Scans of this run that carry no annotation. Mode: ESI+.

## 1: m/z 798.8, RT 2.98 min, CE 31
mz,intensity
787.2,100
717.8,54
760.4,38
752.8,33
739.2,33
753.8,30
691.2,30
787.9,30
563.0,30
786.6,30
754.7,29
717.1,29
674.3,27
711.7,25
783.5,23
748.4,20
416.1,18
546.2,17
673.4,16
761.1,16
747.1,16
605.5,16

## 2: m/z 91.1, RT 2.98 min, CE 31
mz,intensity
72.1,100
73.1,31
59.0,27
62.0,7
63.0,3
60.9,3
79.0,3

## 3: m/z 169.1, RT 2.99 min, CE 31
mz,intensity
151.1,100
150.2,48
141.1,3
152.2,2

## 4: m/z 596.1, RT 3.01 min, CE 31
mz,intensity
564.0,100
586.9,47
582.5,26
535.0,20
245.0,18
586.1,16
568.8,13
563.0,11
217.2,11
488.5,8
583.1,7
416.1,7
558.2,6
530.4,6
546.2,6
528.0,5
576.3,5
566.9,5
565.3,5
562.1,5
500.2,4
543.1,4

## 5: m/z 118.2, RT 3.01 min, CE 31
mz,intensity
72.1,100
100.0,2

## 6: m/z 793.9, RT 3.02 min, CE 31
mz,intensity
782.5,100
712.6,60
749.8,42
755.7,38
748.4,33
781.5,32
776.7,30
674.3,28
691.3,21
767.8,19
706.7,19
546.2,18
542.9,17
759.2,15
563.3,15
742.4,13
675.1,13
731.9,13
673.2,12
756.3,12
600.6,12
599.6,12

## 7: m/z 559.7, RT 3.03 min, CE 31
mz,intensity
534.6,100
276.1,24
513.8,23
550.7,17
549.4,15
501.7,11
525.3,7
259.1,7
528.7,6
545.1,6
497.2,5
535.8,5
245.0,4
175.1,4
277.2,3
440.8,3
538.6,2
529.6,2
542.1,2
242.1,2
416.1,2
536.6,2

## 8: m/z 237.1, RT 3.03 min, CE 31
mz,intensity
195.1,100
220.0,25
178.1,20
196.2,9
219.1,3
221.1,3
179.1,2
205.1,1
209.2,1

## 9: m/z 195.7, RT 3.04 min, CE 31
mz,intensity
163.9,100
178.1,22
177.1,9
179.1,4
151.1,3
133.1,3
165.0,2
89.1,2
167.2,2
196.1,2
166.0,1
149.2,1
154.2,1
150.2,1
138.3,1
181.3,1
135.2,1

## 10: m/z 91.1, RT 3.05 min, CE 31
mz,intensity
72.2,100
59.1,77
73.0,52
62.1,16
74.4,15
57.1,13
61.1,9
90.8,8
60.2,7
63.1,4

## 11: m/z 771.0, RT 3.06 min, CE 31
mz,intensity
726.6,100
693.3,42
717.1,31
694.1,15
725.9,13
608.3,12
724.4,9
649.6,8
720.1,7
699.1,6
684.0,6
600.0,5
664.4,5
452.5,5
758.9,5
746.4,4
723.8,4
687.5,4
718.3,4
720.9,4
694.9,4
707.3,3

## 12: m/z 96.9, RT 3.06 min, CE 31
mz,intensity
69.2,100
79.1,96
55.2,49
67.2,12
96.7,4
56.6,2
68.1,2

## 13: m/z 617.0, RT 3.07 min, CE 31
mz,intensity
304.8,100
608.4,58
609.4,9
569.4,9
591.5,6
594.1,6
395.3,5
511.3,5
412.3,5
590.4,4
394.2,3
354.3,3
587.1,3
453.3,3
305.8,3
413.3,2
454.2,2
575.9,2
592.5,2
284.2,1
296.3,1
586.4,1

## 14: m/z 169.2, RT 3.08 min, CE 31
mz,intensity
151.1,100
150.1,35
141.1,3
152.1,1
137.0,1

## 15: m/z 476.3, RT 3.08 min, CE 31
mz,intensity
459.2,100
353.2,1

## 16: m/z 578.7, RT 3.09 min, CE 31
mz,intensity
553.5,100
520.5,8
554.6,4
510.4,4
544.3,3
555.6,3
175.2,2
559.4,2
566.6,2
504.4,2
547.7,2
333.2,2
556.6,1
557.4,1

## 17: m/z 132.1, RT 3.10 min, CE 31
mz,intensity
86.1,100
114.1,1

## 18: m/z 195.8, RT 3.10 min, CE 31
mz,intensity
164.0,100
178.1,7
177.1,7
133.2,2
181.6,2
151.1,2
167.1,2
179.1,2
149.1,1
150.1,1
89.2,1

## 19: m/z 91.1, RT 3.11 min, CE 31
mz,intensity
72.2,100
91.3,50
63.1,49
59.2,48
73.2,45
61.8,4

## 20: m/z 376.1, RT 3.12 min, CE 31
mz,intensity
358.1,100
340.2,3

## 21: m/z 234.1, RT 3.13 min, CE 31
mz,intensity
217.2,100

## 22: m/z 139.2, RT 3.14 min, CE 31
mz,intensity
111.0,100
121.1,98
139.1,94
107.2,12
112.1,8
83.2,8
95.0,5
93.1,3
108.1,2
122.1,2
92.5,2
125.1,2
98.1,2
81.2,2

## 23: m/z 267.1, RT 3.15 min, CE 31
mz,intensity
225.1,100
249.1,27
208.1,26
250.1,17
207.1,4
226.2,3

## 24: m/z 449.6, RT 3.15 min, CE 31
mz,intensity
431.2,100
432.2,99
312.3,46
418.1,41
430.3,40
311.1,34
441.1,32
403.0,32
406.2,29
412.6,25
329.3,25
433.3,22
421.9,21
404.2,21
427.0,19
379.6,17
313.2,15
419.5,15
392.0,15
357.2,14
376.4,14
389.3,14

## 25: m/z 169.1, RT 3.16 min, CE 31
mz,intensity
151.1,100
150.1,54
141.2,4
152.1,2
137.1,2

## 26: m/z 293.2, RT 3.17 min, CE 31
mz,intensity
293.1,100
237.1,15
265.1,11
275.1,5
238.1,2
266.2,2
247.1,2
274.2,2
261.0,2
276.2,2
200.0,1
260.0,1
172.1,1
155.2,1
235.8,1
222.2,1
264.0,1
248.2,1
246.1,1
257.2,1
223.2,1
230.8,1

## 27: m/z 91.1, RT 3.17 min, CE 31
mz,intensity
72.2,100
59.2,61
73.2,21
63.2,9
91.1,6
62.3,5
74.5,3

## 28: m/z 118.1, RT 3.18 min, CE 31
mz,intensity
72.1,100
100.1,2

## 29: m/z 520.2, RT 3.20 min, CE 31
mz,intensity
503.2,100
415.2,2
309.1,1
177.1,1
459.2,1

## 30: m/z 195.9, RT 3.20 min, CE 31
mz,intensity
163.9,100
178.1,5
177.1,5
151.1,2
167.1,2
149.2,1
89.1,1
179.2,1
133.1,1
181.9,1
150.2,1

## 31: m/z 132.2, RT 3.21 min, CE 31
mz,intensity
86.1,100
114.0,1

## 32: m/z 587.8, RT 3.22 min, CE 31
mz,intensity
562.8,100
529.9,11
519.8,3
564.4,2
557.2,2
175.2,2
565.3,1
333.2,1
494.8,1
566.3,1

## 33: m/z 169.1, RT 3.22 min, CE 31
mz,intensity
151.2,100
150.1,48
141.1,4
137.0,2
123.1,1

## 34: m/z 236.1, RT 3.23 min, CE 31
mz,intensity
159.1,100
218.7,14
205.1,1
217.3,1

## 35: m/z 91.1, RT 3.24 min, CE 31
mz,intensity
72.0,100
59.1,74
73.1,44
61.8,21
74.1,16
61.0,14
63.2,11
56.3,7
91.1,3

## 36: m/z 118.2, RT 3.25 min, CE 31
mz,intensity
72.1,100
100.1,3
101.1,1

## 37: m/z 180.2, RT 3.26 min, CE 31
mz,intensity
162.1,100
134.1,61
133.1,41
163.1,23
135.1,15
161.1,7
152.1,5
151.1,4
132.1,4
164.2,3
138.2,3
149.1,3
148.1,2
123.2,2
137.1,2
121.2,2
153.2,1
145.0,1
139.2,1
120.2,1

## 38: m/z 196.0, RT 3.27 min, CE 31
mz,intensity
163.9,100
178.1,5
177.1,3
167.1,2
181.9,1
179.1,1
151.1,1

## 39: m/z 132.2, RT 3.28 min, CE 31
mz,intensity
86.1,100
114.1,2

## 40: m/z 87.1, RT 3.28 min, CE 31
mz,intensity
69.1,100
59.2,1

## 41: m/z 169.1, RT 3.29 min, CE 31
mz,intensity
151.1,100
150.1,68
141.2,6
137.0,3
152.1,2
123.2,1

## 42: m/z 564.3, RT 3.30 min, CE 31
mz,intensity
547.2,100
503.3,2
459.3,2
309.1,1
353.1,1
265.0,1
529.1,1
441.1,1
397.2,1
221.1,1

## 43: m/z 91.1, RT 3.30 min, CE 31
mz,intensity
59.1,100
72.1,76
73.1,48
74.2,12
62.3,4
63.0,3

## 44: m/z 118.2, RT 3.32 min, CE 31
mz,intensity
72.1,100
100.1,2

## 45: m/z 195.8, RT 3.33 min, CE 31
mz,intensity
163.9,100
178.0,6
177.1,5
151.0,2
181.8,2
133.1,1
167.2,1
179.1,1

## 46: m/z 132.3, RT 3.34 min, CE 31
mz,intensity
86.1,100
114.1,2

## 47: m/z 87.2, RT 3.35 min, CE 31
mz,intensity
69.1,100
59.1,2
55.1,1

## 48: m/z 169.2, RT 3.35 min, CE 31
mz,intensity
151.1,100
150.1,68
141.2,7
137.1,4
123.2,1
113.1,1
152.2,1

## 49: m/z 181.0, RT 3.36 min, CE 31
mz,intensity
134.1,100
149.0,76
133.1,65
135.1,29
163.1,25
162.1,9
138.1,4
153.2,4
164.2,4
121.1,3
152.1,3
161.1,3
137.1,3
123.2,3
139.2,2
151.1,2
150.0,2
120.2,1
105.1,1
136.2,1
145.0,1
95.1,1

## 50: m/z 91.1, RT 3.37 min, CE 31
mz,intensity
59.2,100
73.2,71
72.1,69
63.1,16
62.2,16
60.3,15
57.2,13
61.1,7
91.2,5
74.0,5

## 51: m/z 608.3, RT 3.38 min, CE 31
mz,intensity
591.2,100
590.2,7
397.2,4
353.1,2
547.2,2
309.1,2
265.1,2
503.3,2
485.2,2
441.1,1
573.2,1
221.1,1
177.2,1

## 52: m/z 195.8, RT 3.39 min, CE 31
mz,intensity
163.9,100
178.1,6
177.1,5
179.1,2
167.1,2
151.1,2
133.1,1
89.2,1
149.1,1
168.1,1

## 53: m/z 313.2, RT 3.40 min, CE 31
mz,intensity
304.6,100
296.1,76
204.9,22
149.1,9
255.1,6
295.1,5
91.2,3
214.2,3
238.6,3
286.2,2
294.1,2
281.1,2
285.2,2
296.8,1
267.2,1
268.1,1

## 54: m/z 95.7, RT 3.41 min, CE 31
mz,intensity
67.1,100
63.0,25
68.1,20
78.2,9

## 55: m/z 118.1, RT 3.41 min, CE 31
mz,intensity
72.1,100
100.1,2
118.2,1

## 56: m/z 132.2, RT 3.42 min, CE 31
mz,intensity
86.2,100
114.0,1

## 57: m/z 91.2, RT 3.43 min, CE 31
mz,intensity
73.1,100
72.1,56
59.1,42
62.5,38
91.1,17
63.3,14
71.2,11

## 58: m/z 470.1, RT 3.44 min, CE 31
mz,intensity
396.1,100
451.2,21
452.2,18
423.1,15
397.2,12
425.1,8
453.2,8
424.0,4
460.0,3
407.3,3
378.4,3
442.2,3
380.1,3
460.8,3
443.4,3
438.0,2
436.8,2
393.1,2
467.9,2
410.3,2
411.2,2
371.3,2

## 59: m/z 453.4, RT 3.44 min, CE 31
mz,intensity
435.4,100
436.4,36
209.2,12
336.3,7
226.2,6
210.2,4
337.3,2
417.4,2
335.6,2
227.2,2
343.4,1

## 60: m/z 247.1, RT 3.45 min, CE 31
mz,intensity
144.1,100
203.1,25
229.1,14
185.1,4
186.1,3
161.1,2

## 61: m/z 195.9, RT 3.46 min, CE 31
mz,intensity
164.0,100
178.1,22
177.1,6
167.1,2
133.1,2
179.0,2
151.1,2
89.2,1
149.1,1
150.1,1
182.0,1
181.3,1
162.3,1

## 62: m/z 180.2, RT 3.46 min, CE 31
mz,intensity
163.1,100
134.1,93
133.2,62
135.1,21
162.2,11
161.1,7
151.2,6
132.2,4
152.1,3
121.1,2
123.2,2
138.1,2
149.1,2
137.0,2
153.1,1
150.5,1
136.1,1
164.1,1

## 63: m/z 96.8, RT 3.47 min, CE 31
mz,intensity
79.2,100
69.2,99
55.2,92
67.0,24
97.1,12
96.4,6
68.2,3
57.1,2

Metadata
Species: Rattus norvegicus
Mass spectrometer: Thermo Q Exactive Orbitrap
Study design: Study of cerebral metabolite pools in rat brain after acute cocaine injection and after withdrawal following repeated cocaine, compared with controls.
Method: positive mode, reversed phase C18-PFP
Material: brain tissue
This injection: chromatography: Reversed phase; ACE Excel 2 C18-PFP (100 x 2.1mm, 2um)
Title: Cocaine administration and withdrawal
Repository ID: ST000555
